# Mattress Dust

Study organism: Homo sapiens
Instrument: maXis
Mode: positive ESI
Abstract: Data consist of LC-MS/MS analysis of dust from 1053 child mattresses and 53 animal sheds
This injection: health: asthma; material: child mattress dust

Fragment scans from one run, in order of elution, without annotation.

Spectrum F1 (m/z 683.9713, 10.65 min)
# Ion m/z | I
133.087 | 100
144.078 | 83
177.113 | 70
311.294 | 64
166.090 | 56
421.237 | 46
377.212 | 42
221.140 | 41
210.115 | 34
188.104 | 33
333.189 | 30
375.204 | 26
681.444 | 25
680.441 | 23

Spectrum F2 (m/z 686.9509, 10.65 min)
# Ion m/z | I
686.951 | 100
177.112 | 5
166.089 | 5
133.087 | 5
188.107 | 3
144.077 | 3
221.137 | 2
377.221 | 2
333.189 | 2
210.114 | 2
421.242 | 2
499.357 | 2
309.191 | 2

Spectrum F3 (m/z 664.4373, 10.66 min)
# Ion m/z | I
664.436 | 100
133.087 | 6
144.075 | 6
661.477 | 5
177.114 | 3
166.089 | 3
188.104 | 3
221.141 | 2
662.475 | 2
377.216 | 2
210.115 | 1
333.189 | 1

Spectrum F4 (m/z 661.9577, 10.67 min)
# Ion m/z | I
659.468 | 100
133.086 | 13
177.113 | 13
144.078 | 11
166.090 | 7
188.104 | 7
221.140 | 6
333.186 | 5
377.214 | 5
210.114 | 4
421.244 | 4
419.223 | 3
265.166 | 3
485.352 | 2

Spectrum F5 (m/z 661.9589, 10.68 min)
# Ion m/z | I
659.470 | 100
133.087 | 18
144.077 | 14
177.114 | 12
377.213 | 8
188.105 | 7
166.090 | 5
221.138 | 4
333.190 | 4
421.239 | 3
613.335 | 3
657.367 | 3
134.091 | 3
155.100 | 3

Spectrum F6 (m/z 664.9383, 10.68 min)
# Ion m/z | I
664.938 | 100
144.077 | 9
661.474 | 6
133.085 | 5
177.112 | 5
421.239 | 4
188.102 | 3
377.212 | 3
166.088 | 3
221.136 | 3
465.273 | 2
333.187 | 2
662.479 | 2
487.316 | 1

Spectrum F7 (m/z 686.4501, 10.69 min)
# Ion m/z | I
686.448 | 100
166.089 | 9
144.076 | 7

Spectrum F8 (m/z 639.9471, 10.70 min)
# Ion m/z | I
133.087 | 100
177.113 | 82
144.078 | 77
166.090 | 51
221.139 | 39
188.103 | 32
421.243 | 30
311.296 | 29
377.214 | 24
333.189 | 23
375.216 | 19
117.091 | 18
210.118 | 18
155.101 | 17

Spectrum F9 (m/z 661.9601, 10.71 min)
# Ion m/z | I
659.471 | 100
133.085 | 10
144.077 | 8
177.113 | 7
188.102 | 6
377.213 | 5
421.240 | 5
166.090 | 4
289.165 | 3
221.141 | 3
117.093 | 3
463.249 | 3
419.225 | 3
657.367 | 3

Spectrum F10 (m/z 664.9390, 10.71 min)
# Ion m/z | I
664.939 | 100
133.086 | 7
144.075 | 7
377.221 | 5
221.141 | 5
177.113 | 4
421.242 | 4

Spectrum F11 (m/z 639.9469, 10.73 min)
# Ion m/z | I
133.087 | 100
177.114 | 95
166.091 | 91
144.077 | 77
377.216 | 72
210.117 | 55
333.186 | 54
421.247 | 51
569.315 | 45
188.103 | 43
613.345 | 31
529.376 | 24
375.193 | 22
311.298 | 19

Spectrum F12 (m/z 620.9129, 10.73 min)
# Ion m/z | I
620.912 | 100
144.076 | 7
177.112 | 6
441.356 | 4
133.087 | 3
617.446 | 3
618.449 | 2
166.091 | 2
221.138 | 2
178.118 | 2
188.105 | 2
613.349 | 2
377.218 | 2
421.242 | 2

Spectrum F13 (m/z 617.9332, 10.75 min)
# Ion m/z | I
615.444 | 100
133.087 | 45
177.112 | 38
166.089 | 26
144.077 | 21
441.352 | 19
377.214 | 16
613.343 | 13
221.140 | 12
188.106 | 11
375.200 | 9
124.081 | 9
178.116 | 9
421.238 | 9

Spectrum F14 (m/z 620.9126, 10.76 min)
# Ion m/z | I
620.912 | 100
441.355 | 13
144.076 | 10
133.087 | 7
177.112 | 7
485.383 | 6
188.103 | 5
442.360 | 5
613.343 | 4
377.219 | 4
166.090 | 4
421.246 | 3
333.189 | 3
375.201 | 3

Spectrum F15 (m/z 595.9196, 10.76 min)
# Ion m/z | I
133.087 | 100
177.113 | 65
166.092 | 54
144.076 | 52
377.214 | 49
221.138 | 45
569.313 | 34
188.103 | 24
525.288 | 24
175.095 | 24
333.191 | 18
421.241 | 18
199.096 | 16
289.158 | 16

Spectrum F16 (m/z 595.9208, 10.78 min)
# Ion m/z | I
133.087 | 100
144.078 | 97
177.112 | 97
166.090 | 57
377.216 | 45
221.140 | 37
188.104 | 37
210.115 | 36
333.186 | 36
569.314 | 30
331.175 | 30
178.115 | 28
463.247 | 25
421.246 | 22

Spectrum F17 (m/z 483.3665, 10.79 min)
# Ion m/z | I
483.366 | 100
199.096 | 2

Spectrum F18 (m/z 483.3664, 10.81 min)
# Ion m/z | I
483.366 | 100

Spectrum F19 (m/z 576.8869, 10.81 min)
# Ion m/z | I
576.887 | 100
133.087 | 7
166.091 | 4
144.077 | 3
221.136 | 3
421.241 | 3
570.313 | 2
333.188 | 2
569.309 | 2
177.114 | 2
377.213 | 2
188.104 | 2

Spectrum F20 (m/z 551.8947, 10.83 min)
# Ion m/z | I
133.086 | 100
177.112 | 84
144.078 | 41
221.140 | 38
166.090 | 37
333.188 | 37
377.213 | 30
421.242 | 28
525.282 | 28
102.068 | 26
188.104 | 23
210.113 | 19
331.175 | 17
117.092 | 16

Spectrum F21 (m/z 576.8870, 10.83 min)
# Ion m/z | I
576.885 | 100
133.086 | 6
144.079 | 5
377.214 | 4
570.323 | 4
525.296 | 4
569.312 | 3
177.115 | 3
425.331 | 3
166.089 | 3
289.164 | 3

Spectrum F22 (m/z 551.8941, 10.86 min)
# Ion m/z | I
177.114 | 100
133.087 | 80
144.077 | 77
166.091 | 43
333.190 | 41
377.214 | 36
421.239 | 25
188.105 | 21
525.289 | 20
419.223 | 19
463.256 | 18
221.140 | 18
289.159 | 17
513.370 | 17

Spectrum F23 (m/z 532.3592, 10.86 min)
# Ion m/z | I
532.356 | 100
133.087 | 8
177.113 | 6
525.286 | 6
144.078 | 5
333.186 | 5
117.092 | 4
530.423 | 3
481.266 | 3
421.240 | 3

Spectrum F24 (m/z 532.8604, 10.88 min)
# Ion m/z | I
532.861 | 100
177.112 | 7
395.224 | 6
144.079 | 6
525.290 | 6
133.088 | 4
166.090 | 4
333.187 | 4
530.409 | 3
421.252 | 3
221.140 | 3
377.215 | 3
210.117 | 3

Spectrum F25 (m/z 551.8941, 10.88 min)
# Ion m/z | I
177.114 | 100
133.087 | 96
144.078 | 50
377.214 | 40
166.092 | 36
421.244 | 34
221.134 | 33

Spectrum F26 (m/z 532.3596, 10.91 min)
# Ion m/z | I
532.359 | 100
221.136 | 6
144.077 | 6
525.287 | 6
177.113 | 5
166.094 | 5
133.087 | 5
377.215 | 5
481.264 | 4
529.397 | 4
526.294 | 4
443.300 | 3
227.131 | 3
465.257 | 3

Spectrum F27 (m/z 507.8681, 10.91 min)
# Ion m/z | I
133.086 | 100
177.113 | 71
144.077 | 54
166.089 | 50
481.265 | 28
421.242 | 28
377.216 | 26
333.192 | 25
289.162 | 22
102.072 | 22
221.144 | 19

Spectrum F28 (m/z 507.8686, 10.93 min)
# Ion m/z | I
133.087 | 100
144.077 | 56
481.262 | 40
177.114 | 36
482.252 | 35
166.091 | 34
377.215 | 26
221.142 | 25
485.339 | 24
333.190 | 22
463.248 | 22
199.098 | 20
305.155 | 20

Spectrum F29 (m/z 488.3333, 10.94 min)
# Ion m/z | I
488.333 | 100
144.078 | 11
481.264 | 11
421.247 | 9
133.087 | 8

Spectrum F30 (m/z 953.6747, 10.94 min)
# Ion m/z | I
953.674 | 100
949.728 | 3

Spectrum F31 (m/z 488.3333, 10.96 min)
# Ion m/z | I
488.333 | 100
177.113 | 15
144.078 | 9
333.190 | 6
481.267 | 5

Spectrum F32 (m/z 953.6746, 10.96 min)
# Ion m/z | I
953.676 | 100
177.113 | 2
133.086 | 2
950.726 | 2

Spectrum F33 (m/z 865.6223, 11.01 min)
# Ion m/z | I
865.622 | 100
133.088 | 1

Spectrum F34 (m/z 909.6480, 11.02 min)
# Ion m/z | I
909.649 | 100

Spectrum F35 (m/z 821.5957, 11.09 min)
# Ion m/z | I
821.595 | 100
819.570 | 5

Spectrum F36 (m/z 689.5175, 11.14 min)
# Ion m/z | I
689.517 | 100
687.500 | 2

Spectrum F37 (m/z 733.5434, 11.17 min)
# Ion m/z | I
733.542 | 100
731.529 | 3
184.075 | 2
596.468 | 2

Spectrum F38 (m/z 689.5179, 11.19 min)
# Ion m/z | I
689.517 | 100
687.501 | 7

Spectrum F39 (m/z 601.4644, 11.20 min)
# Ion m/z | I
601.465 | 100
599.323 | 2

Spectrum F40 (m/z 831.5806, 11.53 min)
# Ion m/z | I
831.578 | 100
227.200 | 4

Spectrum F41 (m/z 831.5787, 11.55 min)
# Ion m/z | I
831.579 | 100
227.198 | 4

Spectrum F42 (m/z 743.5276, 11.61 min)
# Ion m/z | I
743.528 | 100

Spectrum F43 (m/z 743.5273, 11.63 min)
# Ion m/z | I
743.528 | 100
741.489 | 3
228.208 | 3

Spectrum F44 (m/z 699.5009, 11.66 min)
# Ion m/z | I
699.501 | 100
262.254 | 4

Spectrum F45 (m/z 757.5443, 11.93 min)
# Ion m/z | I
757.542 | 100
228.209 | 8
133.087 | 6
227.204 | 5

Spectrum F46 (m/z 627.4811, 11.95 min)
# Ion m/z | I
627.480 | 100
199.169 | 3
625.435 | 3

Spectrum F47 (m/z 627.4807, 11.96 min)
# Ion m/z | I
627.483 | 100
625.443 | 3

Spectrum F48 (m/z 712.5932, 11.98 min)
# Ion m/z | I
227.201 | 100
228.205 | 64
133.087 | 51
177.112 | 43

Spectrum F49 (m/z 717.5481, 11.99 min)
# Ion m/z | I
717.548 | 100
714.520 | 18
715.521 | 10
369.349 | 5
713.519 | 4

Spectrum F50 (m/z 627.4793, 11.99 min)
# Ion m/z | I
627.478 | 100

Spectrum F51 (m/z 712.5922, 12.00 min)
# Ion m/z | I
227.202 | 100
133.085 | 82

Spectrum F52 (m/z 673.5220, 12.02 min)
# Ion m/z | I
673.522 | 100
671.489 | 4

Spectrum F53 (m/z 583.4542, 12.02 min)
# Ion m/z | I
583.454 | 100
581.441 | 2

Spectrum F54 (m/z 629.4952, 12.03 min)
# Ion m/z | I
629.496 | 100
627.480 | 6

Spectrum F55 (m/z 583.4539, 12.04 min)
# Ion m/z | I
583.455 | 100
133.088 | 2

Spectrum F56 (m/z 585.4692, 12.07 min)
# Ion m/z | I
585.470 | 100
583.453 | 64

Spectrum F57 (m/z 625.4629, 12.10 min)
# Ion m/z | I
625.463 | 100
623.492 | 5

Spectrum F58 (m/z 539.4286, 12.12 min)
# Ion m/z | I
539.428 | 100
539.138 | 1
538.596 | 1

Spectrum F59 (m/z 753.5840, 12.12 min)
# Ion m/z | I
753.585 | 100
308.264 | 4

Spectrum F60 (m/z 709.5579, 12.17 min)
# Ion m/z | I
709.556 | 100
309.272 | 2

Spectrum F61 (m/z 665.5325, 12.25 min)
# Ion m/z | I
665.532 | 100

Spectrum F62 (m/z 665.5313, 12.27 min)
# Ion m/z | I
665.533 | 100
663.505 | 3
663.465 | 2

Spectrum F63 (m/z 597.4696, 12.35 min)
# Ion m/z | I
597.469 | 100
309.273 | 7

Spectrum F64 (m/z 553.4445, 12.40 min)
# Ion m/z | I
553.444 | 100
142.940 | 14
550.625 | 5

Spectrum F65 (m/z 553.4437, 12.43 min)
# Ion m/z | I
553.444 | 100
142.939 | 32
144.935 | 5

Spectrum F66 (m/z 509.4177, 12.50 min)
# Ion m/z | I
509.417 | 100
142.938 | 16

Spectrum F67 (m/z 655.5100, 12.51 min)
# Ion m/z | I
655.511 | 100

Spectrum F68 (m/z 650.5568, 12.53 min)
# Ion m/z | I
227.201 | 100
228.206 | 16
199.170 | 11
647.557 | 4

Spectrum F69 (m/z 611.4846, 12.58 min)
# Ion m/z | I
611.485 | 100
283.260 | 4
609.474 | 3

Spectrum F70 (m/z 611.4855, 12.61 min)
# Ion m/z | I
611.485 | 100
227.201 | 2

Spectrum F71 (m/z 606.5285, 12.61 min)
# Ion m/z | I
227.201 | 100
228.205 | 19
199.170 | 12
323.257 | 3
604.411 | 3
200.171 | 3
604.917 | 3

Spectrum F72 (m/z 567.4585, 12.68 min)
# Ion m/z | I
567.459 | 100
567.395 | 1

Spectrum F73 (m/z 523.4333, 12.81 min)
# Ion m/z | I
523.434 | 100
522.596 | 3

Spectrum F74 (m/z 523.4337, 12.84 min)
# Ion m/z | I
523.434 | 100
250.255 | 6
264.269 | 2

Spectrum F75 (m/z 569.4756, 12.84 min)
# Ion m/z | I
569.477 | 100
567.458 | 15
399.279 | 4

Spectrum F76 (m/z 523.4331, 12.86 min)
# Ion m/z | I
523.433 | 100
250.253 | 12
520.581 | 6
521.577 | 6

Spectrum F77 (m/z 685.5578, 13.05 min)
# Ion m/z | I
685.559 | 100
683.544 | 11

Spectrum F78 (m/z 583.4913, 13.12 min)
# Ion m/z | I
583.492 | 100

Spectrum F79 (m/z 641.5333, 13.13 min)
# Ion m/z | I
641.532 | 100
639.516 | 16

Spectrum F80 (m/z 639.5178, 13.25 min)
# Ion m/z | I
639.518 | 100
255.236 | 3
283.258 | 3
637.528 | 3

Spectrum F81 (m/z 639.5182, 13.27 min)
# Ion m/z | I
639.519 | 100

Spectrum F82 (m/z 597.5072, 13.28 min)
# Ion m/z | I
597.507 | 100
595.491 | 24

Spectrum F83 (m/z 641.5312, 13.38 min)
# Ion m/z | I
641.531 | 100
639.515 | 7

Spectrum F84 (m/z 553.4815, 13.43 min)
# Ion m/z | I
553.481 | 100
551.467 | 30

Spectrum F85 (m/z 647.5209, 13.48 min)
# Ion m/z | I
647.520 | 100
255.234 | 4

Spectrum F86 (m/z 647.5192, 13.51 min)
# Ion m/z | I
647.519 | 100
269.247 | 4

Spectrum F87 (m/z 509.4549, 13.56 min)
# Ion m/z | I
509.455 | 100
508.579 | 6

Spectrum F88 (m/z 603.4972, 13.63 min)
# Ion m/z | I
603.496 | 100
269.248 | 6

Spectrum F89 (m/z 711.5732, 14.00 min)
# Ion m/z | I
711.574 | 100
711.490 | 4

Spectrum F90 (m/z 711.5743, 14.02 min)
# Ion m/z | I
711.576 | 100
284.264 | 5
